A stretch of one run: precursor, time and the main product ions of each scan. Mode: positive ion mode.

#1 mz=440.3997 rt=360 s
small:
95.0856 109.1016 109.9715 112.1171 133.0669 166.9695 170.8754 184.1725 185.1706 199.1008 205.0109 222.1045 228.1037 228.1698 235.1738 282.8686 283.3177 284.2630 285.2705 291.8431 295.0823 302.2852 311.8449 338.7411 341.2440 365.3559 378.8741 384.3285 398.8861 421.1840 440.4025
large:
102.0911 283.2643 300.2840 340.3189 341.3242

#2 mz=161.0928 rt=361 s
small:
105.0987 105.1171 115.0764 132.9911 155.0605
large:
74.9137 91.0534 102.0421 103.0489 105.0334 105.0660 115.0557 116.0564 117.0699 119.0908 121.8543 127.0520 128.0575 131.0487 132.0540 133.1059 141.0705 144.0529 145.0683 145.8117 146.0718 146.0954 147.0786

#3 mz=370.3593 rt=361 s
small:
58.8887 77.9325 116.1036 121.0975 143.1656 146.1147 151.0518 165.0689 167.0841 169.0590 191.0835 198.0742 202.1087 236.1241 275.0533 280.1870 283.2571 315.1222 324.3138 325.3298 326.3322 342.2416 353.1859 356.2936
large:
100.1116 138.0093 142.1586 182.0099 202.1791

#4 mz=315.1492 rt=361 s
small:
162.9736
large:
101.1013 107.0523 112.0687 120.0331 126.0065 126.9534 128.9797 133.0990 145.0700 155.1175 156.0833 167.0670 170.0957 197.0587 197.0950 198.9763 214.0396 216.1706 216.9790 231.0622 235.0069 240.1723 247.0564 249.0909 260.0584 262.0498 275.0665 285.0722 286.0712 290.0641 297.1265 301.8113 313.1996

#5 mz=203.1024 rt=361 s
small:
117.0707
large:
91.0515 97.0089 100.9353 101.9502 105.0689 119.0951 119.9612 122.0707 128.0569 131.0489 133.1082 134.1067 136.0475 145.0676 146.0720 161.0937 179.0042

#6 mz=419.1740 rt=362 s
small:
132.0402 272.1494 325.0317
large:
88.0959 96.0331 117.0685 132.0722 133.1059 165.0688 174.0957 203.9065 215.9861 220.9165 223.1259 227.1187 236.9995 237.0393 246.8972 268.1746 271.0702 278.1516 285.1040 295.1950 297.1337 306.9713 315.1256 332.2299 338.2868 340.3179 384.7661 386.2198 400.2744 403.1906 404.1904 417.2878 419.1762

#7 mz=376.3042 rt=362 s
large:
102.0918 103.0952 110.0633 111.1078 116.9823 121.8894 123.1170 124.0856 128.1131 140.1328 145.0507 158.0886 171.0939 177.1634 180.1109 202.1080 207.1366 216.9848 219.0272 223.1051 228.1126 246.1373 246.9655 251.1620 263.8797 265.2491 285.1057 293.0479 302.1911 311.2870 312.2948 324.2034 331.8636 368.3491 368.3865 369.3498

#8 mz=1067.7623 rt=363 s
large:
107.9685 150.9343 176.8483 226.9507 263.1915 264.2031 288.9254 313.1811 314.2182 315.2104 348.3657 357.1580 394.3394 422.8929 469.3089 501.6563 536.7772 537.3968 538.3909 539.3853 545.0076 553.3841 554.3216 554.3840 555.3511 556.3636 565.7816 578.8567 593.2344 623.2143 705.6518 723.3151 786.8486 853.3353 912.4141 1064.6953

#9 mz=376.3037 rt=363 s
large:
55.8912 88.0679 95.0797 101.0212 102.0909 103.1004 105.0680 117.0749 123.1153 128.1064 145.0483 149.1326 179.0973 201.1364 202.1158 214.0337 224.9164 225.1343 226.1538 240.9069 250.1568 250.9035 256.0241 273.1518 275.1357 282.8350 290.0030 298.2120 311.2893 322.3782 323.2150 329.1534 359.9504 364.8651 368.3564 368.4209

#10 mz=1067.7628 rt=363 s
small:
217.1109 255.1745 263.1915 314.1713 314.1962 356.9023 374.8748 418.8424 461.0710 467.7235 484.8372 487.0397 501.6117 529.9611 539.4166 543.2758 550.3736 551.4200 551.7566 553.2537 554.5231 554.5560 554.8888 591.1952 684.7296 722.6569 758.7583 779.6573 839.1326 881.2592 883.2397
large:
313.1799 537.3890 553.3796 554.3921 555.3988

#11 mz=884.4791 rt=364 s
large:
211.0334 225.1492 237.2110 301.1994 302.9983 347.8904 362.2731 365.1382 366.1246 371.1614 373.1657 375.1022 375.9160 385.1683 387.1552 390.9791 392.1252 393.9442 403.2026 449.1313 462.4867 463.9218 481.7523 484.8547 510.8547 529.1954 537.3902 538.3960 599.3389 607.3027 687.9938 815.5064 815.5519 844.9775 866.4792 881.5428

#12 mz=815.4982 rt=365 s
small:
169.0486 227.1817 287.1460 291.7275 301.1477 301.1823 358.9622 384.7818 393.3994 411.1307 479.2613 505.2605 517.8018 523.2828 529.4520 538.2032 565.3983 565.7012 567.3167 571.3582 571.7579 578.4547 602.1783 616.3419 621.0252 639.1708 670.2913 683.4283 686.0429 729.3715 730.3824 737.6453 796.2958
large:
537.3936 538.3944 815.5094

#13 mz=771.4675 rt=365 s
large:
124.9497 206.0667 214.1153 229.1088 243.1084 244.9553 255.0665 259.1451 261.1098 262.0916 295.1917 318.0940 330.9072 380.8253 385.1723 387.7626 392.2002 398.6714 435.2365 441.1151 467.1427 474.7967 494.8811 520.2231 528.5731 537.3859 537.4163 538.4004 539.4276 547.4499 562.8975 641.2003 685.0840 688.3856 736.1440 756.4357

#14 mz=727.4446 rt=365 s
small:
155.0679 156.0733 184.9620 190.9679 199.1007 202.9754 214.9169 215.0891 215.9248 216.9790 243.1243 250.1758 259.1163 287.1482 288.9296 314.1830 330.7551 358.9539 375.1948 400.1671 438.0730 439.2485 446.2383 456.1226 472.4447 479.2395 514.6542 539.3975 546.7097 601.2994 641.1700 641.3563 642.3410 654.7175 687.4407
large:
727.4554

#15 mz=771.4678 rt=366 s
large:
112.0414 133.0854 158.9662 166.9797 173.0419 183.0992 186.0874 214.1171 216.0889 228.1297 229.1061 230.1195 234.9879 255.9195 278.1719 289.1229 327.8913 391.1923 504.1656 504.3712 508.2631 523.2709 533.1321 599.2814 617.3610 635.2928 664.6492 669.3444 687.3963 689.9959 697.5872 709.5184 718.5973 719.0135 732.0573 747.1102

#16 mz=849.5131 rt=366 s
small:
208.0775 277.1604 335.1242 422.0631 510.9140 539.3948 540.3999 541.3890 676.2054 807.9930
large:
537.3923 538.3951

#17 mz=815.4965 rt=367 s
small:
240.9536 274.1466 301.1442 302.1550 351.2551 369.2111 375.0912 511.6521 538.5015 539.2095 539.2712 539.3950 540.3901
large:
537.3934 538.4001

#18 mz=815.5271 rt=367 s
small:
301.1381 539.3962
large:
537.3939 538.3969

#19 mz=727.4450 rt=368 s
large:
124.8989 127.0351 141.0541 152.1892 171.0604 188.0911 193.0478 199.0908 200.1078 215.0841 227.1221 250.1699 259.1187 261.0902 271.1477 287.1522 302.1541 331.1816 360.2914 361.1949 375.1877 398.9225 434.1375 435.2247 446.8583 449.2029 451.3325 463.2532 479.2925 489.1205 517.7800 641.3561 642.3502 651.5191 709.1953 723.9429

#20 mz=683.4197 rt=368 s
large:
92.0267 104.8908 143.0682 155.0656 169.0851 171.0646 172.7881 200.0988 204.9827 213.1120 222.9956 223.1472 232.0965 243.1225 262.1008 282.9059 288.1457 303.1190 342.4110 347.1553 375.2073 376.1985 419.2274 420.2293 432.4430 435.2141 520.9279 584.4116 586.0632 596.9839 597.3304 598.3240 623.2552 628.6333 680.4495 681.7602

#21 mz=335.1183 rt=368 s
small:
316.0739
large:
100.0077 120.0507 122.9886 128.0007 147.0596 149.0309 160.9903 162.9738 163.1517 179.0124 179.9724 180.9510 189.9601 193.0091 206.9766 211.0135 215.1443 234.9940 241.2782 252.9954 253.9175 255.0929 258.1725 262.1082 271.0839 277.1439 305.1855 313.1930

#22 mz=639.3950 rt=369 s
large:
95.8752 112.0392 121.0602 127.0341 139.0729 145.1084 153.1013 188.0636 199.0953 203.0294 227.1317 244.1679 254.1551 259.1143 271.1487 273.1041 273.1355 280.0537 282.8218 287.1358 288.1566 301.1439 302.1433 313.2101 315.1676 331.1668 347.1691 358.2122 361.1888 362.1915 391.1878 539.2751 553.3043 554.3014 567.3242 578.7516

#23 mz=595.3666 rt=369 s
large:
85.0056 111.0383 128.0411 133.0049 139.0729 141.0516 155.0647 176.9993 183.0936 192.0091 227.1308 232.1072 236.2342 240.9472 262.0917 287.1416 301.1443 303.1683 317.1149 318.9639 320.2199 327.2209 333.9665 347.1225 361.8074 381.1206 386.1809 495.2045 509.2655 509.3401 509.4838 510.2909 511.2703 537.3868 539.7282 570.1600

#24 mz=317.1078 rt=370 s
large:
100.8733 110.9757 111.0113 113.0083 114.0092 117.0556 118.0807 126.9574 129.0249 144.9649 145.9656 146.9556 147.0738 149.0258 159.9840 162.9888 164.1139 164.9615 165.9959 175.0715 186.0057 198.9736 200.0821 204.0914 204.9738 205.1734 232.0587 234.9990 235.9956 237.9934 245.0520 253.0783 254.0757 261.1709 262.0466 300.0849

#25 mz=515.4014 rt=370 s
small:
45.9643 49.9877 50.0102 89.0061 91.0039 103.0211 105.9983 107.9643 117.0167 119.0179 127.0384 134.0357 137.0964 144.0336 145.0171 149.0305 160.9899 161.0235 163.0217 180.9854 182.8430 195.0547 205.0962 206.1808 216.9964 217.9973 235.9434 302.1465 303.1367 513.3226
large:
104.9995 115.0220 133.0329 143.0150 144.0169 301.1326

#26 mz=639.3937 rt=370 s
large:
93.0489 111.0448 127.0361 155.0683 156.0716 160.9924 162.9713 175.0081 183.0719 186.0861 199.0940 200.0960 206.9159 214.1180 215.0950 216.0848 234.9966 243.1254 271.1494 273.1385 277.1432 287.1411 299.2404 301.1324 303.1378 306.1226 354.2748 391.1866 538.6738 541.7131 551.8965 553.2964 554.3101 555.3292 557.3996 567.3141

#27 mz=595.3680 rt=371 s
large:
55.0183 95.0893 127.0357 142.0568 144.9572 150.0674 155.0756 159.0788 160.0669 172.0689 177.1209 179.0013 199.0941 213.1056 214.1191 215.0887 230.1040 245.1389 246.1122 259.1144 301.1427 301.1682 303.1337 318.3098 319.2288 331.1595 331.1833 336.0974 375.1976 418.0604 426.8434 509.2681 510.2683 524.2845 589.1108 593.7431

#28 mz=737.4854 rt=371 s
large:
133.0966 143.0250 158.9609 188.9570 221.0170 231.8856 235.0088 243.1424 250.1756 256.9962 258.1846 311.1736 341.2400 352.2584 378.8615 381.1163 385.1649 398.1069 400.2463 413.2437 474.9438 498.1493 507.2215 537.4028 538.3785 538.7432 569.3627 584.4727 588.3816 594.1118 595.3787 597.0991 598.3351 679.4789 683.4238 683.7607

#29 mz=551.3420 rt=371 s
large:
72.1014 117.9573 127.0429 155.0636 157.0805 171.0652 179.0679 186.0830 199.0943 199.1146 202.0971 227.1185 227.1395 234.9905 240.1320 271.1483 273.6947 277.9423 287.1492 301.1411 314.1581 314.1827 345.6626 427.2348 438.0517 438.4392 450.2918 460.7203 463.0088 465.2401 466.2476 467.0605 471.4930 479.2739 535.3253 543.4332

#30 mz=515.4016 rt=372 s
small:
89.0040 90.0023 91.0040 101.0412 105.0004 105.0252 108.9033 116.0199 116.9500 117.0181 119.0863 128.0117 133.0048 133.0305 136.9893 162.0245 168.9553 173.0180 184.1615 197.8024 205.9951 211.0767 237.1312 249.2635 252.8239 261.1675 276.1369 287.1826 317.1725 368.3520 370.0462 497.2214
large:
115.0193 143.0148 144.0156 161.0291

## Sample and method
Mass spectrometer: maXis
Extract: methanol
Run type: standard
Dose: 10 µM
Project: NIH Pharmacologically Active Library
